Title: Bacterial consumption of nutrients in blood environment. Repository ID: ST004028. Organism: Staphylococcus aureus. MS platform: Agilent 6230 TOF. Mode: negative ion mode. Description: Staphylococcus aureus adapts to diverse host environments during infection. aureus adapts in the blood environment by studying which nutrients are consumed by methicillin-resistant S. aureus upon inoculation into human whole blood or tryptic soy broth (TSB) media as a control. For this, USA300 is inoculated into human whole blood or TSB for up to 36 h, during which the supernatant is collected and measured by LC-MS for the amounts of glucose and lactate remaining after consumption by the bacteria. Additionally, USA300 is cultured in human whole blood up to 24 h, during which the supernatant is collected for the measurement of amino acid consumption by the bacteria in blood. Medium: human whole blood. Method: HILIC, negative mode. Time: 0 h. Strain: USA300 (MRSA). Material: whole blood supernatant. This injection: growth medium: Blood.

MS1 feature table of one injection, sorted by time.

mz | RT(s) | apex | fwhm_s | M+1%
652.917 | 447 | 6.8e3 | 18 | -
145.060 | 448 | 2.2e4 | 18 | -
281.035 | 448 | 1.7e4 | 16 | -
636.941 | 448 | 1.1e4 | 18 | -
772.910 | 448 | 9.4e3 | 15 | -
552.977 | 448 | 7.4e3 | 19 | -
704.925 | 449 | 1.0e4 | 18 | -
349.022 | 449 | 1.0e4 | 16 | -
417.009 | 449 | 9.1e3 | 20 | -
500.969 | 449 | 8.6e3 | 20 | -
484.994 | 449 | 8.3e3 | 19 | -
840.894 | 449 | 7.8e3 | 13 | -
213.047 | 450 | 2.9e4 | 16 | -
568.955 | 450 | 1.1e4 | 19 | -
788.887 | 451 | 8.6e3 | 20 | -
432.983 | 451 | 8.2e3 | 18 | -
856.873 | 451 | 7.7e3 | 19 | -
240.086 | 451 | 6.3e3 | 32 | -
319.161 | 451 | 6.2e3 | 45 | -
720.902 | 452 | 8.4e3 | 20 | -
364.997 | 452 | 8.0e3 | 18 | -
620.960 | 452 | 7.7e3 | 14 | -
924.857 | 452 | 6.6e3 | 17 | -
584.930 | 454 | 6.2e3 | 17 | -
1021.623 | 457 | 9.4e3 | 27 | -
402.909 | 457 | 7.8e3 | 74 | -
934.776 | 460 | 7.8e3 | 34 | 53
362.941 | 460 | 6.3e3 | 51 | -
722.822 | 461 | 1.0e4 | 8 | -
1002.762 | 461 | 6.5e3 | 37 | -
882.776 | 461 | 6.3e3 | 12 | -
622.845 | 463 | 8.9e3 | 85 | -
942.753 | 463 | 7.2e3 | 35 | 57
690.833 | 464 | 7.7e3 | 86 | -
806.784 | 464 | 6.8e3 | 24 | -
976.757 | 465 | 1.3e4 | 89 | -
638.839 | 465 | 7.5e3 | 25 | -
1196.692 | 465 | 6.5e3 | 47 | -
832.796 | 466 | 8.0e3 | 12 | 53
1010.732 | 466 | 6.5e3 | 61 | -
1035.834 | 467 | 7.1e3 | 8 | -
1022.084 | 467 | 6.6e3 | 10 | -
994.758 | 468 | 6.5e3 | 33 | -
908.769 | 470 | 1.7e4 | 98 | 41
866.792 | 470 | 9.9e3 | 61 | 47
1146.707 | 470 | 6.4e3 | 35 | -
688.831 | 471 | 4.0e4 | 105 | -
722.813 | 471 | 1.0e4 | 25 | 49
900.774 | 471 | 7.3e3 | 37 | -
1120.716 | 472 | 7.1e3 | 104 | -
730.817 | 473 | 1.2e4 | 76 | 45
926.765 | 473 | 6.9e3 | 15 | -
798.803 | 474 | 1.1e4 | 74 | -
689.837 | 475 | 8.2e3 | 105 | -
1038.007 | 475 | 6.8e3 | 28 | -
1018.735 | 475 | 6.5e3 | 54 | -
136.985 | 476 | 1.1e4 | 46 | -
621.850 | 477 | 8.1e3 | 101 | -
620.844 | 480 | 4.0e4 | 116 | -
840.781 | 480 | 2.3e4 | 98 | -
832.783 | 480 | 7.6e3 | 52 | 57
469.903 | 481 | 6.8e3 | 115 | -
334.922 | 482 | 6.9e3 | 74 | -
364.872 | 482 | 6.5e3 | 10 | -
654.830 | 483 | 7.4e3 | 40 | -
842.786 | 484 | 7.4e3 | 80 | -
926.748 | 484 | 7.0e3 | 41 | -
916.747 | 484 | 6.4e3 | 64 | -
1128.704 | 485 | 7.4e3 | 67 | -
1026.708 | 485 | 7.1e3 | 68 | -
220.930 | 486 | 9.4e3 | 8 | -
773.798 | 486 | 8.6e3 | 71 | -
418.882 | 486 | 7.8e3 | 102 | -
841.785 | 486 | 7.0e3 | 62 | -
594.843 | 486 | 7.0e3 | 129 | -
662.829 | 487 | 1.0e4 | 122 | -
552.856 | 489 | 4.1e4 | 111 | 15
882.763 | 489 | 8.5e3 | 62 | 52
266.932 | 490 | 7.8e3 | 49 | -
772.793 | 492 | 3.0e4 | 97 | -
722.789 | 493 | 9.8e3 | 51 | -
874.759 | 493 | 8.0e3 | 40 | -
654.816 | 493 | 7.7e3 | 13 | -
950.751 | 493 | 7.4e3 | 61 | -
1021.608 | 494 | 1.1e4 | 9 | -
1060.717 | 495 | 9.8e3 | 58 | 54
1076.693 | 495 | 8.8e3 | 71 | 50
170.944 | 495 | 7.9e3 | 155 | -
814.777 | 496 | 1.1e4 | 75 | -
910.773 | 496 | 6.5e3 | 52 | -
856.755 | 497 | 1.9e4 | 86 | 32
992.731 | 497 | 1.1e4 | 80 | -
638.822 | 497 | 9.3e3 | 62 | -
485.876 | 497 | 6.4e3 | 75 | -
486.869 | 498 | 8.8e3 | 106 | -
830.752 | 498 | 7.4e3 | 66 | -
636.818 | 499 | 3.2e4 | 87 | -
789.772 | 499 | 7.2e3 | 66 | -
848.760 | 499 | 6.5e3 | 50 | -
746.790 | 500 | 1.0e4 | 82 | -
705.810 | 500 | 9.0e3 | 76 | -
554.857 | 500 | 8.5e3 | 110 | -
764.796 | 501 | 7.8e3 | 71 | -
942.731 | 502 | 7.2e3 | 32 | -
484.869 | 503 | 4.0e4 | 110 | -
704.805 | 503 | 3.3e4 | 90 | -
924.743 | 503 | 1.5e4 | 82 | 38
806.765 | 503 | 8.7e3 | 54 | -
1119.712 | 503 | 6.8e3 | 119 | -
542.830 | 503 | 6.8e3 | 66 | -
637.824 | 503 | 6.7e3 | 85 | -
1144.681 | 503 | 6.7e3 | 68 | -
1022.695 | 504 | 7.8e3 | 13 | -
898.740 | 505 | 7.0e3 | 72 | -
958.716 | 505 | 6.5e3 | 61 | -
706.812 | 506 | 9.7e3 | 85 | -
696.809 | 506 | 8.5e3 | 64 | -
858.769 | 506 | 7.9e3 | 80 | -
848.748 | 506 | 6.4e3 | 28 | -
738.790 | 507 | 8.6e3 | 56 | -
1008.704 | 508 | 9.8e3 | 68 | -
136.862 | 508 | 6.2e3 | 96 | -
788.767 | 509 | 2.3e4 | 83 | -
678.803 | 509 | 8.9e3 | 78 | 42
780.771 | 509 | 6.9e3 | 49 | -
1092.669 | 509 | 6.6e3 | 64 | -
670.803 | 510 | 6.6e3 | 48 | 56
940.698 | 512 | 1.4e4 | 70 | -
1024.681 | 512 | 8.1e3 | 68 | -
1037.998 | 512 | 6.9e3 | 19 | -
215.019 | 512 | 6.6e3 | 17 | -
790.786 | 514 | 9.2e3 | 87 | -
762.765 | 514 | 8.1e3 | 69 | -
694.778 | 515 | 8.0e3 | 68 | -
610.816 | 515 | 7.8e3 | 83 | -
402.908 | 515 | 6.8e3 | 49 | -
174.086 | 517 | 8.6e3 | 15 | -
198.012 | 518 | 7.6e3 | 47 | -
242.078 | 518 | 6.5e3 | 10 | -
864.727 | 518 | 6.4e3 | 41 | -
154.976 | 519 | 1.2e4 | 45 | -
182.985 | 519 | 9.9e3 | 133 | -
581.525 | 521 | 1.1e4 | 166 | -
111.856 | 522 | 8.2e3 | 7 | -
254.905 | 523 | 6.2e3 | 35 | -
720.779 | 524 | 2.5e4 | 67 | -
279.071 | 524 | 9.1e3 | 29 | -
164.038 | 524 | 6.8e3 | 10 | -
416.881 | 525 | 3.6e4 | 101 | -
197.959 | 525 | 1.5e4 | 58 | -
262.908 | 525 | 8.3e3 | 41 | -
136.986 | 526 | 1.4e4 | 49 | -
319.160 | 526 | 1.2e4 | 28 | -
217.935 | 526 | 7.9e3 | 53 | -
162.075 | 526 | 7.8e3 | 13 | -
178.840 | 526 | 7.5e3 | 86 | -
941.676 | 526 | 6.4e3 | 12 | -
322.892 | 527 | 6.2e3 | 59 | -
90.120 | 528 | 8.5e3 | 6 | -
626.791 | 528 | 7.9e3 | 51 | -
712.783 | 528 | 7.0e3 | 53 | -
474.842 | 528 | 6.3e3 | 59 | -
212.959 | 529 | 1.3e4 | 16 | -
266.932 | 529 | 1.0e4 | 48 | -
406.855 | 529 | 6.2e3 | 54 | -
939.636 | 530 | 1.6e4 | 62 | -
738.767 | 530 | 8.2e3 | 17 | -
721.785 | 530 | 6.8e3 | 57 | -
568.830 | 531 | 3.1e4 | 84 | -
872.729 | 531 | 1.5e4 | 59 | -
654.796 | 531 | 9.7e3 | 46 | -
570.831 | 531 | 8.6e3 | 70 | -
558.803 | 531 | 6.5e3 | 66 | -
778.739 | 532 | 7.5e3 | 53 | -
846.728 | 532 | 6.7e3 | 50 | -
500.843 | 533 | 3.2e4 | 135 | 15
804.740 | 533 | 1.8e4 | 57 | 33
652.792 | 534 | 2.5e4 | 64 | -
1040.652 | 534 | 7.9e3 | 15 | -
770.731 | 534 | 6.5e3 | 6 | -
1108.647 | 534 | 6.2e3 | 31 | -
736.752 | 535 | 2.4e4 | 77 | -
888.698 | 535 | 1.3e4 | 89 | 39
878.676 | 535 | 6.4e3 | 18 | -
956.691 | 536 | 9.9e3 | 47 | 42
350.894 | 536 | 8.7e3 | 169 | -
584.804 | 537 | 3.0e4 | 87 | 16
820.714 | 537 | 1.9e4 | 65 | -
1056.620 | 537 | 7.3e3 | 72 | -
890.694 | 538 | 6.7e3 | 20 | -
974.661 | 538 | 6.5e3 | 89 | -
737.756 | 538 | 6.4e3 | 36 | -
906.675 | 539 | 9.4e3 | 64 | 42
1022.601 | 539 | 9.1e3 | 8 | -
990.636 | 539 | 7.2e3 | 51 | -
752.726 | 540 | 2.4e4 | 56 | -
904.675 | 540 | 1.5e4 | 56 | -
822.713 | 540 | 1.1e4 | 65 | -
821.715 | 540 | 6.4e3 | 38 | -
668.765 | 541 | 2.5e4 | 74 | -
754.727 | 541 | 1.3e4 | 59 | -
1072.596 | 541 | 7.1e3 | 42 | -
319.157 | 541 | 7.1e3 | 21 | -
972.659 | 542 | 9.9e3 | 66 | -
432.856 | 543 | 3.7e4 | 90 | -
686.740 | 543 | 1.3e4 | 50 | -
988.636 | 543 | 1.0e4 | 56 | 56
922.652 | 543 | 1.0e4 | 53 | -
145.963 | 543 | 7.2e3 | 14 | -
600.778 | 544 | 2.8e4 | 57 | -
1088.574 | 544 | 6.6e3 | 46 | -
905.676 | 544 | 6.6e3 | 59 | -
744.719 | 544 | 6.3e3 | 21 | -
836.688 | 545 | 2.1e4 | 52 | -
685.746 | 545 | 6.6e3 | 60 | -
968.004 | 546 | 2.9e4 | 309 | -
602.778 | 546 | 1.2e4 | 55 | -
1023.614 | 546 | 7.4e3 | 19 | 67
516.817 | 547 | 3.2e4 | 71 | -
130.957 | 547 | 3.1e4 | 71 | -
700.714 | 547 | 1.6e4 | 43 | -
518.816 | 547 | 1.2e4 | 69 | -
282.906 | 547 | 1.1e4 | 77 | -
676.733 | 547 | 6.7e3 | 21 | -
826.666 | 547 | 6.7e3 | 66 | -
912.642 | 547 | 6.5e3 | 25 | 62
534.790 | 549 | 1.2e4 | 51 | -
548.766 | 549 | 1.0e4 | 40 | -
1004.611 | 549 | 1.0e4 | 51 | -
1006.614 | 549 | 7.9e3 | 50 | -
111.855 | 549 | 7.8e3 | 12 | -
753.730 | 549 | 7.0e3 | 60 | -
837.691 | 549 | 6.8e3 | 55 | -
522.765 | 549 | 6.2e3 | 67 | -
768.701 | 550 | 2.1e4 | 47 | -
920.651 | 550 | 1.5e4 | 50 | -
382.842 | 550 | 1.0e4 | 43 | -
938.632 | 550 | 8.6e3 | 48 | -
844.652 | 550 | 6.4e3 | 42 | -
1020.591 | 552 | 6.8e3 | 38 | -
448.829 | 553 | 3.5e4 | 55 | -
1017.654 | 553 | 1.7e4 | 16 | 69
852.662 | 553 | 1.7e4 | 44 | 37
936.625 | 553 | 1.1e4 | 43 | -
298.880 | 553 | 1.0e4 | 49 | -
940.641 | 553 | 1.0e4 | 41 | 74
842.646 | 553 | 6.3e3 | 43 | -
770.703 | 554 | 1.3e4 | 46 | -
632.728 | 555 | 8.2e3 | 44 | -
870.652 | 555 | 7.9e3 | 48 | -
784.677 | 556 | 1.2e4 | 42 | -
702.720 | 556 | 9.7e3 | 39 | -
786.687 | 556 | 8.7e3 | 42 | -
438.802 | 556 | 6.4e3 | 37 | -
954.616 | 556 | 6.3e3 | 33 | -
296.881 | 557 | 3.6e4 | 50 | -
532.791 | 557 | 2.7e4 | 50 | -
616.752 | 557 | 2.0e4 | 48 | -
838.690 | 557 | 1.3e4 | 57 | -
1022.583 | 557 | 1.1e4 | 25 | -
207.088 | 557 | 8.2e3 | 27 | -
380.842 | 558 | 2.6e4 | 45 | -
684.739 | 558 | 2.5e4 | 51 | -
366.867 | 558 | 1.4e4 | 65 | -
136.995 | 558 | 7.8e3 | 10 | -
466.804 | 558 | 7.8e3 | 49 | -
769.706 | 558 | 6.4e3 | 45 | -
464.804 | 559 | 1.6e4 | 44 | -
854.666 | 559 | 1.3e4 | 38 | -
434.855 | 559 | 1.0e4 | 84 | -
868.642 | 559 | 9.0e3 | 44 | -
828.673 | 559 | 7.2e3 | 63 | -
214.919 | 560 | 1.1e4 | 56 | -
618.753 | 560 | 1.1e4 | 47 | -
304.001 | 560 | 8.6e3 | 61 | -
1038.004 | 561 | 6.7e3 | 11 | -
302.003 | 562 | 1.6e4 | 71 | -
450.829 | 563 | 1.3e4 | 56 | -
219.936 | 563 | 6.2e3 | 44 | -
1022.594 | 564 | 1.1e4 | 13 | 58
760.692 | 564 | 6.5e3 | 32 | -
670.765 | 565 | 1.1e4 | 66 | -
331.002 | 566 | 1.2e4 | 43 | -
354.841 | 566 | 8.0e3 | 96 | -
1140.570 | 566 | 6.2e3 | 10 | -
321.085 | 568 | 9.9e3 | 9 | -
758.680 | 568 | 6.8e3 | 55 | -
332.995 | 569 | 1.1e4 | 52 | -
90.124 | 569 | 9.8e3 | 11 | -
878.674 | 569 | 6.2e3 | 70 | -
742.702 | 572 | 8.5e3 | 72 | -
90.130 | 574 | 1.0e4 | 8 | -
1023.601 | 574 | 6.5e3 | 28 | -
136.994 | 575 | 8.3e3 | 14 | -
744.710 | 575 | 6.6e3 | 59 | -
1037.996 | 576 | 7.8e3 | 14 | -
198.945 | 577 | 1.3e4 | 120 | -
506.790 | 577 | 7.9e3 | 83 | -
674.716 | 578 | 6.9e3 | 67 | -
507.338 | 579 | 1.3e4 | 136 | -
1022.601 | 580 | 9.0e3 | 8 | -
812.694 | 580 | 6.8e3 | 108 | -
212.919 | 581 | 4.0e4 | 29 | -
810.689 | 582 | 7.8e3 | 80 | -
590.752 | 582 | 7.8e3 | 75 | -
120.927 | 582 | 7.7e3 | 113 | -
270.879 | 583 | 8.1e3 | 129 | -
269.089 | 584 | 1.1e4 | 20 | -
223.077 | 584 | 9.5e3 | 10 | -
574.777 | 584 | 7.8e3 | 55 | -
660.747 | 584 | 6.7e3 | 105 | -
794.711 | 585 | 8.3e3 | 89 | -
193.080 | 585 | 6.4e3 | 20 | -
105.960 | 586 | 8.3e3 | 209 | -
251.098 | 586 | 6.4e3 | 26 | -
265.093 | 587 | 1.2e4 | 9 | -
269.091 | 587 | 1.1e4 | 11 | -
266.933 | 587 | 1.0e4 | 15 | -
658.739 | 587 | 8.4e3 | 84 | -
136.989 | 588 | 1.4e4 | 21 | -
296.098 | 588 | 6.6e3 | 25 | -
260.996 | 589 | 8.0e3 | 16 | -
495.303 | 589 | 6.6e3 | 19 | -
792.855 | 590 | 6.6e3 | 78 | -
239.017 | 591 | 1.7e4 | 14 | -
276.972 | 591 | 6.7e3 | 14 | -
223.071 | 592 | 9.9e3 | 6 | -
1021.637 | 593 | 1.0e4 | 13 | -
242.020 | 594 | 8.1e3 | 36 | -
340.232 | 594 | 8.1e3 | 152 | -
196.025 | 594 | 6.7e3 | 32 | -
118.930 | 595 | 1.6e4 | 158 | -
796.714 | 595 | 6.8e3 | 73 | -
182.989 | 596 | 9.6e3 | 8 | -
211.081 | 597 | 9.2e3 | 142 | -
956.684 | 598 | 6.9e3 | 58 | -
872.726 | 599 | 7.7e3 | 85 | -
806.739 | 600 | 7.0e3 | 94 | -
269.085 | 601 | 1.1e4 | 9 | -
250.130 | 601 | 9.4e3 | 24 | -
726.728 | 601 | 7.9e3 | 126 | -
124.987 | 601 | 7.1e3 | 9 | -
418.883 | 601 | 6.6e3 | 52 | -
63.983 | 601 | 6.3e3 | 17 | -
154.976 | 602 | 1.3e4 | 37 | -
338.867 | 602 | 1.0e4 | 120 | -
301.066 | 603 | 1.7e4 | 92 | -
642.766 | 603 | 9.7e3 | 87 | -
194.098 | 603 | 8.0e3 | 38 | -
256.128 | 603 | 7.0e3 | 11 | -
712.755 | 603 | 6.7e3 | 104 | -
728.734 | 603 | 6.3e3 | 54 | -
220.935 | 604 | 1.5e4 | 144 | -
788.766 | 604 | 9.7e3 | 112 | -
225.058 | 604 | 7.8e3 | 6 | -
262.908 | 604 | 6.9e3 | 78 | -
579.379 | 605 | 8.9e3 | 97 | 55
940.685 | 605 | 6.3e3 | 17 | -
515.388 | 606 | 7.7e3 | 131 | 45
643.414 | 606 | 7.6e3 | 316 | -
403.263 | 607 | 2.5e4 | 150 | -
490.816 | 607 | 9.6e3 | 87 | -
422.829 | 607 | 8.6e3 | 101 | -
326.185 | 607 | 7.6e3 | 31 | -
747.492 | 607 | 7.1e3 | 80 | -
262.911 | 607 | 6.9e3 | 8 | -
710.749 | 608 | 8.4e3 | 53 | -
298.151 | 609 | 1.9e4 | 49 | 23
182.986 | 609 | 1.2e4 | 13 | -
650.515 | 609 | 1.1e4 | 62 | -
176.842 | 609 | 7.6e3 | 38 | -
644.767 | 610 | 6.3e3 | 52 | -
90.129 | 611 | 1.2e4 | 11 | -
339.228 | 612 | 2.7e4 | 154 | -
404.266 | 612 | 9.5e3 | 142 | -
251.099 | 612 | 9.2e3 | 15 | -
1038.001 | 612 | 7.9e3 | 19 | -
248.041 | 612 | 6.7e3 | 48 | -
366.138 | 613 | 1.8e4 | 42 | -
461.335 | 613 | 1.5e4 | 132 | -
223.049 | 613 | 1.2e4 | 9 | -
332.992 | 613 | 9.8e3 | 16 | -
211.969 | 613 | 7.6e3 | 26 | -
638.816 | 613 | 6.3e3 | 92 | -
138.018 | 614 | 1.8e4 | 184 | -
242.023 | 614 | 8.5e3 | 10 | -
480.132 | 614 | 7.8e3 | 32 | -
393.167 | 614 | 6.4e3 | 6 | -
151.050 | 615 | 3.0e4 | 103 | -
260.998 | 615 | 1.3e4 | 12 | -
575.327 | 615 | 1.1e4 | 76 | -
226.050 | 615 | 9.4e3 | 23 | -
196.025 | 615 | 7.1e3 | 30 | -
330.077 | 616 | 3.4e4 | 36 | 16
239.016 | 616 | 3.0e4 | 13 | -
112.040 | 616 | 2.8e4 | 96 | -
262.089 | 616 | 1.4e4 | 43 | -
269.088 | 616 | 1.3e4 | 15 | -
332.987 | 616 | 9.6e3 | 7 | -
270.074 | 616 | 9.4e3 | 11 | -
